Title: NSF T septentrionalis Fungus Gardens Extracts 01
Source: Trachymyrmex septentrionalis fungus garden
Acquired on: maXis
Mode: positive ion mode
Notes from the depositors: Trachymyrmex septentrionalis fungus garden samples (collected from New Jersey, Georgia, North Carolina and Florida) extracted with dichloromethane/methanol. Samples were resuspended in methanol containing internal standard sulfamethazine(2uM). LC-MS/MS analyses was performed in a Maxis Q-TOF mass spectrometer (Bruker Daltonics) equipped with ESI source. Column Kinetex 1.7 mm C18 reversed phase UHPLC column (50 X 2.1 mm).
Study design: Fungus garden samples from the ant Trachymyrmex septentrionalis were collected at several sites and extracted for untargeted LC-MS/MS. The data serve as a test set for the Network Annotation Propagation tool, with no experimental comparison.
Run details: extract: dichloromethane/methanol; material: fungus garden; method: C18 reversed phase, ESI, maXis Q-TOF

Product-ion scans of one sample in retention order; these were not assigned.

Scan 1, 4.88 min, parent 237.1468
178.1222;999|179.1318;179|195.1129;64|204.1163;44|231.0348;36

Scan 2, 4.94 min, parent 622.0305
247.2051;132|261.0452;128|289.1611;114|303.2373;129|310.1164;115|330.0029;124|336.8316;129|339.1931;129|367.2759;165|404.2323;114|417.9638;115|445.2460;226|517.7045;128|540.0035;291|554.1401;117|577.3021;118|583.2532;148|622.0242;999

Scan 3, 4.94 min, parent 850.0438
179.1069;112|285.0936;121|355.0636;138|387.1299;110|401.2769;113|447.2808;103|485.1714;108|507.1059;111|527.3422;129|567.1285;122|621.3967;139|671.2195;134|775.2955;113|807.9969;999|808.9933;128|829.1183;103|847.3262;110|848.3372;150

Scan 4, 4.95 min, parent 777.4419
184.9275;170|191.1440;232|219.1047;176|240.1055;178|287.0593;192|299.0595;134|318.1284;153|353.2757;134|383.1329;136|423.2404;136|433.3192;181|435.3227;351|437.1725;134|451.3273;181|453.3698;137|469.3348;999|470.3373;307|541.2841;175

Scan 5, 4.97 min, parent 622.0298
177.1110;165|296.2132;151|309.0552;156|315.0575;194|319.1257;170|322.1787;138|345.1644;139|367.1800;132|377.1997;141|419.2940;144|426.1806;130|459.2358;166|470.1391;130|534.9983;151|540.2098;141|587.3171;135|619.3452;133|622.0273;999

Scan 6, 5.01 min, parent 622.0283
221.0806;85|231.1279;84|263.1129;92|273.1126;120|276.1055;102|302.2013;97|340.1111;93|382.6689;97|390.1579;91|503.2617;103|519.2128;96|521.2643;89|540.1609;88|578.9645;92|582.2555;88|588.5738;109|596.9400;85|622.0262;999

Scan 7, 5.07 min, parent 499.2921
186.8304;143|189.0923;168|219.1628;153|231.2059;128|237.1599;181|279.0953;247|283.1353;131|288.9790;158|298.1749;153|299.0309;163|300.1327;166|337.2160;189|361.1783;154|363.2517;166|415.0798;134|419.0807;201|421.2772;183|499.2899;999

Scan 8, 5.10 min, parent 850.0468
197.1356;163|228.0605;173|348.1966;215|379.6569;186|401.2332;155|436.0402;194|530.0762;160|543.3172;190|570.2296;157|584.6564;244|642.3011;145|738.0571;170|793.1703;168|802.7213;168|807.9996;999|809.0138;144|809.9918;145|819.4614;157

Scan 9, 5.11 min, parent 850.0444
289.2152;168|293.1453;151|325.0634;170|364.0379;157|431.9338;164|494.1713;166|499.0410;196|525.2773;153|557.1839;186|560.5511;233|581.7029;188|655.3481;190|724.2524;181|783.8970;185|807.9971;999|809.0009;352|809.0499;214|847.5352;194

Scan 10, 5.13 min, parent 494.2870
167.0027;186|171.1233;147|193.0353;188|229.1874;225|240.1335;166|241.1132;195|241.1888;153|264.1846;155|271.1400;329|284.9634;153|288.2381;166|315.1533;188|335.2542;999|336.2588;143|385.2695;145|391.1172;149|393.1504;192|494.2807;300

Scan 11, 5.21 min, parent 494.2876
181.0825;158|181.0985;134|201.0382;141|201.1526;188|203.0816;158|262.2231;221|273.1851;136|275.1233;158|302.9234;131|305.2597;176|335.2562;999|335.9390;145|377.3033;194|390.2624;144|419.2343;136|424.7709;142|438.3105;145|476.2776;144

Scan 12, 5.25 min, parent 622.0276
194.0887;181|221.0953;172|241.0842;152|276.0418;150|307.2024;208|321.1547;166|324.1126;134|341.0668;206|394.3054;215|420.2791;147|432.1532;185|478.9983;138|485.2670;143|513.0161;163|540.0048;255|603.2474;136|619.3810;138|622.0231;999

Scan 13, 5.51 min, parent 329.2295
182.0884;247|184.1344;127|193.1206;103|195.1193;176|223.1325;162|232.8478;150|238.9326;184|240.0787;144|244.1545;51|244.9926;216|260.0831;180|293.3555;73|309.2169;95|313.1965;105|326.9633;91|327.2805;113|329.2270;999

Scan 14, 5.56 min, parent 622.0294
173.0644;145|263.0916;157|264.8863;148|311.1537;198|327.1506;154|335.1944;197|358.1970;141|359.1805;193|383.1867;166|384.2375;152|394.2425;179|429.1213;145|433.2117;140|540.0185;257|544.0748;136|551.1057;157|553.7419;179|622.0352;999

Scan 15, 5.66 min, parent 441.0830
213.0814;160|229.1984;127|265.1802;203|271.1157;142|296.2505;138|307.2393;151|309.1231;201|324.9997;220|325.9965;160|343.0135;476|361.0215;999|365.0596;125|379.0285;724|379.1368;215|380.0320;405|381.2013;235|409.2117;170|425.2643;138

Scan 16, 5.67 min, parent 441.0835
237.1107;119|237.1601;124|243.1774;131|252.1546;127|267.0723;165|270.1883;142|270.8753;120|285.1713;123|294.0838;201|325.0005;296|336.1963;119|343.0124;180|349.0244;142|358.3165;132|361.0213;643|379.0312;999|380.0491;176|439.2581;220

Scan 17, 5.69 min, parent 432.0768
215.1064;115|229.0611;139|271.2397;112|277.8879;117|291.1609;189|313.2047;99|315.2426;122|325.0030;387|326.0142;99|343.0138;405|344.0110;115|361.0172;999|375.1932;102|379.0346;486|380.0289;320|399.2838;141|423.0386;102|429.2837;162

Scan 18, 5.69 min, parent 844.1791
230.0462;28|355.0770;330|356.0859;63|415.1013;28|433.0242;29|441.0948;28|501.1159;92|502.1170;31|539.1509;40|561.1356;999|562.1342;199|616.0871;27|666.3596;27|765.1881;31|768.4289;31|787.1667;29|803.1409;77|842.3473;29

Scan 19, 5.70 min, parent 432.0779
173.1570;114|205.1284;139|254.0609;187|260.0958;130|324.9955;316|331.2013;119|333.1517;180|343.0111;647|344.0081;143|349.0226;244|358.2246;119|361.0276;999|362.0172;176|362.0504;119|373.1619;137|379.0335;827|387.2560;115|429.2307;175

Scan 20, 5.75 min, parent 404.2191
175.0179;443|187.0813;70|189.1621;56|221.1229;49|222.1084;62|230.1349;70|231.0778;138|275.0652;129|276.0720;67|279.1399;53|287.1206;45|331.1306;999|332.1440;110|359.1373;64|359.2059;49|372.2258;47|379.1163;84|387.1895;68

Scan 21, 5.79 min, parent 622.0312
199.0658;103|199.1462;93|226.9996;118|229.1048;93|261.0631;129|261.1113;138|273.1912;150|279.1217;89|294.2211;106|395.4524;114|449.2427;108|489.3394;95|491.1348;111|508.0987;107|524.4684;98|618.9695;106|619.2968;94|622.0313;999

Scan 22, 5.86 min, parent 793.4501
243.0731;51|247.0741;36|305.1734;37|311.1248;42|377.2249;91|377.2652;42|379.2439;254|380.2426;79|437.1913;999|438.1949;319|449.1718;49|455.2035;40|497.3332;40|498.2254;42|577.4340;38|597.4689;38|605.5928;41|781.4370;41

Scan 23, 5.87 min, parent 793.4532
281.2151;39|378.8153;44|379.2473;158|380.2795;47|407.1723;41|437.1911;999|438.1900;133|439.1993;113|439.2426;45|480.9378;41|488.1881;46|538.2417;40|550.6436;43|616.4205;41|632.1855;39|772.3940;42|791.4420;67|791.4859;45

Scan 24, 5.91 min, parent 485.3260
176.1561;295|195.1390;167|234.1549;215|261.1460;170|269.1254;158|280.9909;187|300.2189;183|319.0292;178|321.2235;181|349.9071;165|387.1362;180|433.3246;160|439.3216;330|447.2972;176|452.3364;185|467.3134;603|483.3076;244|485.3300;999

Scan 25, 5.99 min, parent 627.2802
237.1738;37|248.0897;37|321.1841;43|341.1448;48|350.1966;43|415.1719;36|481.3139;41|490.2350;42|508.1877;47|525.2195;37|529.3696;39|535.3121;36|567.2551;121|568.2620;39|599.2797;56|624.2781;44|625.3779;41|627.2758;999

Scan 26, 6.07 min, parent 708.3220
260.9437;77|266.1911;87|267.1993;91|277.0813;76|289.1476;100|305.9773;83|337.1041;150|353.1944;82|381.1282;119|396.2550;89|407.0595;114|415.2377;111|459.2275;76|588.2733;261|648.3006;522|649.2958;178|650.3030;179|708.3193;999

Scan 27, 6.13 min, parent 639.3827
187.0613;112|189.0876;122|190.0714;102|191.1844;107|202.1093;115|260.1003;105|315.0735;101|363.1712;107|372.1871;124|409.3454;110|433.0495;114|433.1725;133|443.4438;118|516.1384;110|522.0789;102|574.9900;116|637.3668;145|639.3917;999

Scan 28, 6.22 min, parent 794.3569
184.0722;110|308.0763;65|357.2066;73|371.1593;100|408.2773;77|417.2885;67|519.2822;80|535.2346;69|539.3004;77|578.2791;69|621.8458;76|674.3257;190|678.3986;68|710.1369;85|734.3253;459|735.3291;100|736.3337;87|794.3602;999

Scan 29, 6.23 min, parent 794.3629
184.0754;99|352.2223;73|359.1575;74|403.0941;54|439.2081;51|473.2657;58|481.2608;51|487.2398;49|614.3085;54|619.1033;49|661.0692;52|674.3118;128|734.3372;338|734.3988;56|735.3364;170|736.3570;80|748.3036;64|794.3546;999

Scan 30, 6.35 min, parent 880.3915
184.0744;189|204.9080;83|375.2470;75|407.1551;79|415.1614;78|431.1363;66|547.3001;84|554.3697;69|615.7762;101|625.0807;85|641.4229;70|723.1391;70|736.3652;68|789.4246;78|819.1136;78|820.3743;168|821.3884;221|880.3974;999

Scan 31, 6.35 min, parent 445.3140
185.1113;40|197.1363;51|204.1816;38|205.0218;54|206.1142;36|243.2315;38|252.1044;77|259.1313;56|276.9891;55|339.2267;56|341.1033;46|343.1781;62|361.2675;55|375.1337;56|375.9454;71|394.2726;45|443.2355;51|445.3125;999

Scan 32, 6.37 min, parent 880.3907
184.0682;66|213.1532;46|315.1067;44|320.1571;45|357.0563;42|390.1971;47|421.2025;46|488.1436;49|489.2117;50|640.2905;44|646.1498;45|657.4108;42|749.3582;47|820.3777;302|821.3875;45|822.3839;88|848.3237;45|880.3955;999

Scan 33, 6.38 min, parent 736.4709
184.0721;999|219.0635;80|219.1801;117|245.1555;86|267.9583;78|378.6724;128|404.3157;87|471.2664;92|501.2382;104|541.3000;87|550.1836;79|617.2503;108|633.2143;81|633.2864;100|643.1849;96|674.3069;161|686.4838;101|698.2156;101

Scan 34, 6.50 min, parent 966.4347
215.1019;88|271.1628;75|279.1913;72|344.2373;94|376.7498;70|402.2438;87|451.2179;79|465.2693;76|485.7261;83|499.1841;76|521.2568;80|579.7366;73|631.3089;71|704.6179;73|747.9647;70|843.5134;80|906.4133;270|966.4250;999

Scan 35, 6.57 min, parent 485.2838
191.1535;161|193.1010;165|217.1226;207|229.1215;167|239.1908;232|250.7994;169|269.1092;367|269.1607;193|309.1423;210|309.2164;165|313.2737;999|314.2791;403|321.2035;157|363.1705;161|368.3187;228|377.2497;169|386.2231;173|425.2722;207

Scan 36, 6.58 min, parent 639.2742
307.1486;105|323.1622;74|338.1152;77|353.2167;112|365.1959;77|436.2286;88|449.1936;92|494.2113;83|506.2273;79|508.3795;70|514.1538;86|561.2191;150|590.2165;87|593.2293;95|603.3529;71|608.2679;93|621.2397;113|639.2786;999

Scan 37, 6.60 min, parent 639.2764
186.8213;79|255.1750;83|255.2087;74|265.1718;77|267.2451;73|332.9875;75|341.2020;126|501.3053;83|534.2224;85|561.2108;162|588.2158;83|589.2059;82|593.2504;86|594.2695;78|621.2393;184|622.2361;83|637.3645;115|639.2809;999

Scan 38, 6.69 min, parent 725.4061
217.1185;42|230.1736;103|250.1006;42|270.1934;46|335.2469;42|364.1777;42|366.1351;46|427.1626;44|436.1514;47|459.2476;51|505.1364;49|513.3019;53|544.7621;49|551.2302;48|559.1057;44|649.6688;48|723.4279;52|725.4082;999

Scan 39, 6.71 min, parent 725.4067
179.0560;52|184.0797;79|258.9728;52|280.2598;51|307.2068;51|313.2878;74|317.1642;50|338.2844;54|355.1974;54|425.1634;65|429.2163;58|440.1104;60|469.2685;62|495.3327;56|518.7489;63|722.2557;56|723.3644;64|725.4098;999

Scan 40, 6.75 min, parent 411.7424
184.0758;165|186.0759;65|213.1272;75|237.1604;81|241.0760;78|308.2440;64|309.2563;72|312.2863;155|315.2828;80|341.2102;124|348.2780;70|351.1736;75|352.1754;81|355.1985;70|367.2247;93|397.7418;147|403.2335;94|411.7414;999

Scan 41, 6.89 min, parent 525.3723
189.1282;124|246.9694;133|260.1263;146|275.1771;138|327.0035;157|331.1263;141|335.2579;132|345.7474;191|350.3095;146|354.6946;135|399.1559;143|450.7572;167|453.2929;127|454.3562;130|465.1491;125|475.3000;116|523.2959;145|525.3674;999

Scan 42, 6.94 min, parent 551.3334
187.1489;61|189.0903;97|255.0713;61|287.2039;57|287.2340;54|299.2656;62|308.0943;70|377.6965;77|394.2026;70|425.1092;58|433.0509;58|469.1467;82|491.3175;125|514.3161;67|518.0513;56|521.3143;137|549.3450;60|551.3401;999

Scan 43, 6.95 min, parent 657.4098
184.0793;72|269.1922;88|312.1436;100|315.1543;106|321.2427;76|323.1910;143|359.2672;72|363.2288;93|364.1103;76|496.2202;76|529.1420;76|549.3998;70|568.2448;106|588.3528;85|595.2264;80|596.2309;83|655.3705;107|657.4048;999

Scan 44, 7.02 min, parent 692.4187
236.1042;64|239.1759;64|279.2230;60|285.0666;78|363.1605;61|391.9033;61|395.2809;110|396.8755;71|409.2077;57|411.2036;60|431.0199;66|453.0296;61|521.5970;61|579.3370;135|591.5409;88|661.3951;70|689.4046;60|692.4155;999

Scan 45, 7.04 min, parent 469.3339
177.1264;61|187.1528;101|189.1698;64|190.1694;83|201.1299;92|205.1595;113|215.1422;59|217.1602;99|227.1790;165|233.1546;165|235.1745;99|271.2023;70|287.2034;90|337.2067;65|405.3085;61|423.3254;312|453.3708;60|469.3321;999

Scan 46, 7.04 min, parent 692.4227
184.0720;205|185.1013;147|209.1306;146|210.1427;178|215.1484;155|219.1059;211|273.1577;137|337.0993;162|337.2736;170|380.2395;577|410.9333;140|415.2211;143|425.2298;164|434.2530;175|481.1898;140|507.2444;155|661.4229;147|692.4152;999

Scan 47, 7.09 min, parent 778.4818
184.0746;999|219.0811;101|231.1727;100|319.2294;102|327.2235;99|364.0048;99|391.7375;83|407.2381;100|409.2340;111|420.2034;94|467.2018;102|479.3455;145|481.3524;100|485.6763;104|584.2223;88|669.4728;127|674.4382;328|772.4415;87

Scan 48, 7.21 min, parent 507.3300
173.0980;37|183.0787;36|197.1602;38|201.1224;55|213.1302;51|243.0888;38|267.9332;36|289.0947;40|313.2632;50|321.2191;51|382.2939;39|410.3724;41|421.2141;105|421.3190;40|447.2702;35|455.3188;49|505.3290;68|507.3291;999

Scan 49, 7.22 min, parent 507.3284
196.1222;84|204.1925;144|227.1807;129|229.1944;60|259.1115;86|287.1366;62|303.2290;84|322.2011;57|336.1310;57|341.3009;70|360.9313;97|435.2240;73|449.3132;82|489.2599;110|495.0215;70|496.8343;64|503.3231;121|507.3278;999

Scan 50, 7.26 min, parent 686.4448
178.0969;84|184.0760;126|185.0790;88|249.1080;69|266.2114;143|307.2314;88|349.2336;69|375.0029;77|385.3404;111|428.2940;89|511.3368;79|575.2311;66|601.4179;75|622.7509;72|625.2236;78|651.3892;81|684.4047;114|686.4446;999

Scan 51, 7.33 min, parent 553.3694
191.0806;93|230.8949;87|252.2655;69|279.1671;72|311.0696;68|377.2863;87|461.8244;83|480.8218;67|482.9105;108|492.1538;72|493.7157;103|503.3935;65|521.3085;68|525.2145;78|537.3283;71|538.1403;65|551.3564;173|553.3693;999

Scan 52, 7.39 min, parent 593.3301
189.1326;87|285.3241;56|290.2142;69|315.0821;59|353.1133;64|360.7110;69|395.1665;64|416.2495;57|439.1808;71|446.0499;64|467.2301;64|471.2835;57|477.6848;78|517.2683;61|523.3021;55|573.2568;62|591.3738;138|593.3278;999

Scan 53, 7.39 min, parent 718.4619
184.0742;999|190.9901;235|222.1220;179|251.1412;153|270.9578;146|277.2084;200|343.0586;163|357.1986;240|365.1339;139|433.2536;133|495.2499;133|564.2161;147|588.3898;211|589.3550;169|603.5396;153|628.2349;202|636.5872;211|718.4641;167

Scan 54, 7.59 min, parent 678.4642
180.1445;276|184.0720;999|218.1671;116|240.1876;146|266.1602;96|279.2265;98|303.1062;94|329.2475;100|337.2709;95|352.1446;184|353.1620;98|365.3092;118|393.3184;187|409.3427;184|559.3139;96|560.3148;106|578.5186;131|590.2878;96

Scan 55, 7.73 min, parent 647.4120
185.1280;77|203.0472;83|270.1774;73|297.1889;63|323.1928;81|336.1834;64|363.2499;101|387.2163;88|392.0633;63|412.2524;63|501.3280;80|547.3583;69|549.3265;100|585.4142;184|586.4139;151|588.3922;72|629.4126;59|647.4184;999

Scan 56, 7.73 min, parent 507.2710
217.1225;130|221.1225;132|229.1943;81|268.1402;103|283.1624;97|291.0212;94|353.2843;97|359.1850;81|391.2890;130|395.1116;117|410.4475;84|411.3629;88|425.3081;104|426.2282;81|450.9893;143|488.3514;100|505.3179;135|507.2738;999

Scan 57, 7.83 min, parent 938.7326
265.2624;557|385.1396;577|439.2058;457|449.1396;681|455.3391;502|468.7069;437|477.3333;691|478.3339;497|482.3410;432|499.3034;487|517.2734;452|565.3862;477|624.4500;646|642.4651;547|681.5747;999|921.7306;656|934.7545;621|935.7401;870

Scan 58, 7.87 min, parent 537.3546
175.1451;105|183.9187;145|188.9928;105|193.0526;126|215.1745;108|251.1289;123|257.1924;139|270.9903;119|282.2781;104|290.2007;136|306.2410;146|353.2962;113|395.2885;139|503.3578;105|518.2932;139|518.4168;112|535.3578;172|537.3507;999

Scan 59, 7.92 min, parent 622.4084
198.1465;388|279.1196;381|296.1192;725|299.2713;378|313.2712;735|334.1357;748|352.1536;999|465.2222;384|481.3873;568|492.4049;351|552.2740;768|563.2296;645|565.2909;518|581.3021;348|591.3807;491|606.2820;712|619.4203;458|620.4373;421

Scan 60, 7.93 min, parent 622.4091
278.1212;140|308.2420;94|352.1485;173|433.2154;115|479.2570;99|505.2183;113|549.2636;133|552.2751;999|553.2787;177|563.2338;159|564.2650;112|565.2789;577|566.2849;242|593.2704;154|594.2646;159|595.2857;121|606.2748;122|619.4633;229
